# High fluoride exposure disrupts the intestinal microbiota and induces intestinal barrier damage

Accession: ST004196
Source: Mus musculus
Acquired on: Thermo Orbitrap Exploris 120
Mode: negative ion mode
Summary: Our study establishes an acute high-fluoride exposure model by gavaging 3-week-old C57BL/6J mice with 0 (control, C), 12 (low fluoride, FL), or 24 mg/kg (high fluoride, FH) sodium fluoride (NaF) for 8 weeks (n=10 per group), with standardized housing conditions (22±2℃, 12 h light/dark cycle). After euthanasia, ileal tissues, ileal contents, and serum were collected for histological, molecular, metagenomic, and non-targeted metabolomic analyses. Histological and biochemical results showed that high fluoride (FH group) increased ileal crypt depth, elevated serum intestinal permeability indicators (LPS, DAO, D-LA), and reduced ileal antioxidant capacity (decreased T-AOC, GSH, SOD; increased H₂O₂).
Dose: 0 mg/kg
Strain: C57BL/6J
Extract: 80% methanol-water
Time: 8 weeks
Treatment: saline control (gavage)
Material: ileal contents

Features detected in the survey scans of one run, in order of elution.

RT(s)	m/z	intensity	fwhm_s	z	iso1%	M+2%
235	235.064	5.7e5	4	-	-	-
235	544.294	4.7e5	5	1	21	-
235	351.180	4.3e5	3	1	22	-
236	254.139	5.8e5	2	-	-	-
236	291.090	4.3e5	3	-	-	-
236	381.227	1.8e6	3	1	20	-
236	481.220	7.6e5	7	1	30	-
236	569.335	4.1e5	2	-	-	-
236	372.147	3.9e5	4	-	-	-
236	245.139	1.5e6	2	1	15	-
236	240.124	7.6e5	2	-	-	-
236	427.066	6.0e5	2	1	25	-
237	285.113	1.5e6	2	1	14	-
237	531.260	5.6e5	4	-	-	-
237	571.252	5.0e5	5	-	-	-
237	467.213	1.9e6	2	1	22	-
237	245.093	1.8e6	2	1	13	-
237	368.116	6.7e5	4	1	29	-
237	281.139	6.3e5	3	1	22	-
237	357.100	4.1e5	5	-	-	-
237	632.304	4.3e5	3	2	69	-
237	525.197	4.0e5	2	-	-	-
237	607.129	1.1e6	4	1	34	-
237	381.191	4.2e5	3	-	-	-
238	269.045	1.2e6	3	1	17	-
238	607.370	6.9e5	2	1	45	-
238	597.342	4.3e5	2	1	34	43
238	377.108	4.2e5	3	-	-	-
238	507.258	1.6e6	2	1	26	-
238	698.307	6.8e5	3	2	90	-
238	533.277	5.7e5	6	1	35	-
238	395.163	1.5e6	2	1	21	-
238	377.196	1.0e6	3	1	28	-
238	727.374	5.5e5	4	-	-	-
238	453.297	4.3e5	3	-	-	-
238	741.333	3.9e5	2	-	-	-
238	815.390	7.8e5	5	-	-	-
238	659.124	5.7e5	3	1	34	-
238	366.904	5.0e5	2	-	-	-
238	364.907	4.4e5	2	-	-	-
239	494.288	1.2e6	3	1	33	-
239	221.085	6.7e5	6	-	-	-
239	544.338	6.2e5	2	1	41	-
239	452.241	5.6e5	3	-	-	-
239	273.170	3.0e6	4	1	20	-
239	389.163	1.0e6	14	-	-	-
239	577.118	7.1e5	3	-	-	-
239	547.385	4.6e5	2	1	44	-
239	456.259	4.2e5	3	-	-	-
239	660.341	4.2e5	4	-	-	-
240	268.155	3.1e6	2	1	16	-
240	295.102	1.1e6	9	-	-	-
240	628.399	4.3e5	2	1	41	-
240	345.227	1.4e6	3	1	18	-
240	365.069	1.1e6	4	1	19	-
240	226.027	5.2e5	2	-	-	-
240	615.331	2.0e6	2	1	36	8
240	436.237	7.8e5	4	1	17	-
240	535.374	5.7e5	2	1	44	-
240	278.103	4.3e5	2	-	-	-
240	510.252	2.8e6	4	1	31	-
240	344.243	7.0e5	3	-	-	-
241	464.276	1.1e6	2	1	29	-
241	347.243	6.8e5	2	1	19	-
241	399.238	4.7e5	2	-	-	-
241	557.278	4.4e5	5	-	-	-
241	291.000	3.9e5	4	-	-	-
241	559.374	2.0e6	2	1	32	-
241	365.081	2.0e6	4	1	20	-
241	346.168	1.2e6	4	1	20	-
241	239.128	9.5e5	3	-	-	-
241	517.282	2.5e6	7	1	22	-
241	676.336	1.8e6	3	1	40	11
241	160.842	1.7e6	13	-	-	-
241	394.226	5.6e5	4	-	-	-
241	164.836	5.4e5	12	-	-	-
241	257.819	4.0e5	6	-	-	-
241	561.276	4.0e5	9	-	-	-
242	582.271	9.0e5	6	-	-	-
242	237.113	5.7e5	2	-	-	-
242	485.241	4.2e5	5	-	-	-
242	255.822	3.9e5	5	-	-	-
242	162.839	1.5e6	13	-	-	-
242	381.101	9.2e5	3	1	17	-
242	503.231	9.0e5	7	-	-	-
242	551.321	6.2e5	3	1	44	-
242	505.316	4.2e5	3	1	29	-
242	405.157	8.7e5	6	-	-	-
242	437.253	8.1e5	2	1	19	-
242	574.250	5.1e5	3	-	-	-
242	75.009	1.6e6	117	-	-	-
242	327.217	8.3e5	3	1	29	-
242	343.085	6.2e5	4	-	-	-
243	201.022	9.2e5	4	-	-	-
243	379.096	8.4e5	3	1	23	-
243	489.252	6.6e5	4	1	35	-
243	836.333	4.3e5	3	-	-	-
243	409.175	9.6e5	2	1	27	-
243	389.181	8.5e5	3	-	-	-
243	388.269	7.8e5	2	-	-	-
